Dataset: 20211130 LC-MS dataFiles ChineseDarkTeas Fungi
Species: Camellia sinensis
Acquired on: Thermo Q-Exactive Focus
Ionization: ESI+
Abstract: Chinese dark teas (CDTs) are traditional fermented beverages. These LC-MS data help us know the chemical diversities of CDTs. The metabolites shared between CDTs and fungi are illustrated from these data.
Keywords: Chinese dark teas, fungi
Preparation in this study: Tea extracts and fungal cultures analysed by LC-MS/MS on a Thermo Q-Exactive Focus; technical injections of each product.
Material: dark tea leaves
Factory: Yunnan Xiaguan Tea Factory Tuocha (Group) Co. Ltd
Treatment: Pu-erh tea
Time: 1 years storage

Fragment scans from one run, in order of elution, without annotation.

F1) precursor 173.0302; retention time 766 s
tall (20-100%): 99.0034, 122.0194, 132.0037, 150.0143
medium (5-20%): 97.0078, 104.0086
short (0-5%): 173.0297

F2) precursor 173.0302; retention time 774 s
tall (20-100%): 99.0034, 122.0194, 132.0036, 150.0143
medium (5-20%): 97.0078, 104.0087
short (0-5%): 80.9926, 173.0301

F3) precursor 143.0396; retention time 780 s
tall (20-100%): 56.9652, 70.0127, 79.0180, 88.0233, 120.0238
medium (5-20%): 97.0078, 114.1154
short (0-5%): 61.0073, 78.9972, 85.0762

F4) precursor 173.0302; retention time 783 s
tall (20-100%): 99.0034, 122.0194, 132.0037, 150.0143
medium (5-20%): 97.0079, 104.0087
short (0-5%): 80.9929

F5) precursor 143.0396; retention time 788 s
tall (20-100%): 56.9652, 70.0127, 79.0180, 88.0233, 120.0237
medium (5-20%): 97.0077, 114.1152
short (0-5%): 100.1121

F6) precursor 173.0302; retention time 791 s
tall (20-100%): 99.0034, 122.0194, 132.0037, 150.0143
medium (5-20%): 80.9925, 97.0077, 104.0088
short (0-5%): 173.0304

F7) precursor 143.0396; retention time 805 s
tall (20-100%): 56.9652, 70.0127, 79.0180, 88.0233, 120.0237
medium (5-20%): 61.0074, 97.0077, 114.1153

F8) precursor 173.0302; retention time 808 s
tall (20-100%): 99.0034, 122.0194, 132.0036, 150.0143
medium (5-20%): 97.0077
short (0-5%): 80.9926, 104.0088, 173.0311

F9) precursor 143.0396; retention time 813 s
tall (20-100%): 56.9652, 70.0127, 79.0180, 88.0233, 120.0237
medium (5-20%): 61.0073, 97.0078, 114.1153

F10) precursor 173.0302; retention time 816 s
tall (20-100%): 99.0034, 122.0194, 150.0143
medium (5-20%): 80.9927, 97.0078, 132.0037
short (0-5%): 104.0090, 173.0299

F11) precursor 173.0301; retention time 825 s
tall (20-100%): 99.0034, 122.0194, 150.0143
medium (5-20%): 97.0077, 104.0083, 132.0037
short (0-5%): 80.9927

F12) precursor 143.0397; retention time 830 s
tall (20-100%): 56.9652, 70.0127, 79.0180, 88.0233, 120.0238
medium (5-20%): 61.0074, 97.0078, 114.1154

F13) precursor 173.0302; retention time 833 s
tall (20-100%): 99.0034, 122.0194, 132.0035, 150.0143
medium (5-20%): 97.0077, 173.0303
short (0-5%): 104.0088

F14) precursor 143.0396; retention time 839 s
tall (20-100%): 56.9652, 70.0127, 79.0180, 88.0232
medium (5-20%): 61.0077, 78.9971, 97.0077, 114.1153, 120.0236

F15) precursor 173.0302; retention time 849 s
tall (20-100%): 99.0034, 122.0193, 132.0036, 150.0143
medium (5-20%): 80.9926, 97.0077, 104.0087
short (0-5%): 173.0301

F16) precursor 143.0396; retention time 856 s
tall (20-100%): 56.9652, 70.0127, 79.0180, 88.0233, 120.0237
medium (5-20%): 97.0078, 114.1153
short (0-5%): 61.0077, 78.9971

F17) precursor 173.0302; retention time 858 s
tall (20-100%): 99.0034, 122.0194, 150.0144
medium (5-20%): 97.0077, 104.0087, 132.0037
short (0-5%): 173.0304

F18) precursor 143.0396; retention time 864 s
tall (20-100%): 56.9652, 70.0127, 79.0180, 88.0233
medium (5-20%): 61.0074, 97.0078, 114.1154, 120.0238

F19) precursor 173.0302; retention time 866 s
tall (20-100%): 99.0034, 122.0194, 132.0036, 150.0143
medium (5-20%): 97.0078, 104.0087
short (0-5%): 80.9928, 173.0300

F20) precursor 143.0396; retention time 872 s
tall (20-100%): 56.9652, 70.0127, 79.0180, 88.0233
medium (5-20%): 61.0074, 97.0076, 114.1153, 120.0237

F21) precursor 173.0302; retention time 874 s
tall (20-100%): 99.0034, 122.0194, 132.0036, 150.0143
medium (5-20%): 97.0079, 104.0086, 173.0303
short (0-5%): 80.9927

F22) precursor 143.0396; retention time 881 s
tall (20-100%): 56.9652, 70.0127, 79.0180, 88.0233
medium (5-20%): 97.0078, 114.1153, 120.0238
short (0-5%): 61.0075

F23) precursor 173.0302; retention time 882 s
tall (20-100%): 99.0034, 122.0193, 132.0035, 150.0143
medium (5-20%): 97.0078, 104.0086
short (0-5%): 80.9927, 173.0303

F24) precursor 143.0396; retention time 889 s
tall (20-100%): 56.9652, 70.0127, 79.0180, 88.0233
medium (5-20%): 61.0074, 97.0077, 114.1153, 120.0238

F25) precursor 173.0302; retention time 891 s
tall (20-100%): 99.0034, 122.0194, 132.0037, 150.0143
medium (5-20%): 97.0078, 104.0086
short (0-5%): 80.9927, 173.0299

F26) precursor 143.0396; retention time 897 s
tall (20-100%): 56.9652, 70.0127, 79.0180, 88.0233
medium (5-20%): 61.0074, 97.0078, 114.1153, 120.0237

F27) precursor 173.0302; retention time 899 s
tall (20-100%): 99.0034, 122.0194, 132.0036, 150.0143
medium (5-20%): 97.0077, 104.0086
short (0-5%): 173.0307

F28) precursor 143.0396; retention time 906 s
tall (20-100%): 56.9652, 70.0127, 79.0180, 88.0233
medium (5-20%): 61.0076, 114.1152, 120.0235
short (0-5%): 97.0077

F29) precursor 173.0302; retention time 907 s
tall (20-100%): 99.0034, 122.0194, 132.0036, 150.0143
medium (5-20%): 97.0078, 173.0302
short (0-5%): 80.9926, 104.0087

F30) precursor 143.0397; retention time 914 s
tall (20-100%): 56.9652, 70.0127, 79.0180, 88.0233
medium (5-20%): 61.0076, 114.1153, 120.0237

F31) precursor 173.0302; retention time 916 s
tall (20-100%): 99.0031, 122.0194, 132.0036, 150.0143
medium (5-20%): 80.9927
short (0-5%): 104.0087

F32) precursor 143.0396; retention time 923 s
tall (20-100%): 56.9652, 70.0127, 79.0180, 88.0233
medium (5-20%): 114.1154, 120.0236
short (0-5%): 100.1121

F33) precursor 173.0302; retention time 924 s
tall (20-100%): 99.0034, 122.0194, 150.0144
medium (5-20%): 97.0076, 104.0086, 132.0038, 173.0302

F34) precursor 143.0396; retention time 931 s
tall (20-100%): 56.9652, 70.0127, 79.0180, 88.0233
medium (5-20%): 114.1153, 120.0237
short (0-5%): 61.0074

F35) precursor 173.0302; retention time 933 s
tall (20-100%): 99.0034, 122.0194, 150.0143
medium (5-20%): 97.0078, 132.0036, 173.0306
short (0-5%): 80.9927, 104.0086

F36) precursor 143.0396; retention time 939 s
tall (20-100%): 56.9652, 70.0127, 79.0180, 88.0233
medium (5-20%): 61.0074, 114.1153, 120.0238

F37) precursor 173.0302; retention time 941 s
tall (20-100%): 99.0034, 122.0194, 150.0143
medium (5-20%): 97.0078, 104.0089, 132.0036, 173.0305
short (0-5%): 80.9929, 100.1122

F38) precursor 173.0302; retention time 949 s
tall (20-100%): 99.0034, 122.0194, 132.0037, 150.0144
medium (5-20%): 97.0078, 100.1122, 104.0084, 173.0305

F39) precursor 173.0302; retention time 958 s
tall (20-100%): 99.0034, 122.0194, 132.0037, 150.0143
medium (5-20%): 97.0078, 100.1121, 104.0087, 173.0305
short (0-5%): 80.9929, 145.0355

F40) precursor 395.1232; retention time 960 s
tall (20-100%): 395.1223
medium (5-20%): 50.0039, 174.8177, 287.2781

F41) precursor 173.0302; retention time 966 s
tall (20-100%): 99.0034, 122.0194, 132.0038, 150.0143
medium (5-20%): 97.0078, 100.1122, 104.0089, 173.0305
short (0-5%): 80.9930, 128.1438

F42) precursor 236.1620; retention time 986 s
tall (20-100%): 195.0876, 236.1621
medium (5-20%): 138.0659, 195.1153
short (0-5%): 59.0495, 215.0278, 222.9699

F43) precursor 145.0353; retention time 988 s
tall (20-100%): 122.0195
medium (5-20%): 62.9294, 78.9972, 81.0145, 97.0078, 99.0035, 100.1123, 121.9663, 145.0353
short (0-5%): 90.0199, 104.0086

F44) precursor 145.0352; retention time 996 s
tall (20-100%): 121.9663, 122.0194
medium (5-20%): 62.9294, 81.0145, 97.0078, 99.0035, 100.1123, 145.0351
short (0-5%): 78.9971, 104.0085

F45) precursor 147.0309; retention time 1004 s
tall (20-100%): 124.0152
medium (5-20%): 97.0079, 123.9647, 142.0258, 147.0312

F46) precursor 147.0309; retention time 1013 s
tall (20-100%): 124.0151
medium (5-20%): 64.9275, 97.0078, 123.9645, 142.0257, 147.0311
short (0-5%): 78.9971

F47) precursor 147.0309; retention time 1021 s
tall (20-100%): 124.0151
medium (5-20%): 64.9275, 97.0079, 123.9645, 142.0257, 147.0313
short (0-5%): 99.0034, 119.0856

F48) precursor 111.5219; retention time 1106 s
tall (20-100%): 88.0044, 89.0020, 97.0096, 100.0113
medium (5-20%): 75.9356, 77.9871, 83.9117, 90.9818, 98.0073

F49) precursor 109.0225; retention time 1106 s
tall (20-100%): 77.0012, 86.0065
medium (5-20%): 95.0118

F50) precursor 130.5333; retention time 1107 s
tall (20-100%): 77.9989, 87.0042, 113.9638
medium (5-20%): 96.0094

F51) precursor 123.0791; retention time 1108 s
tall (20-100%): 82.0527, 123.0803
medium (5-20%): 81.0700
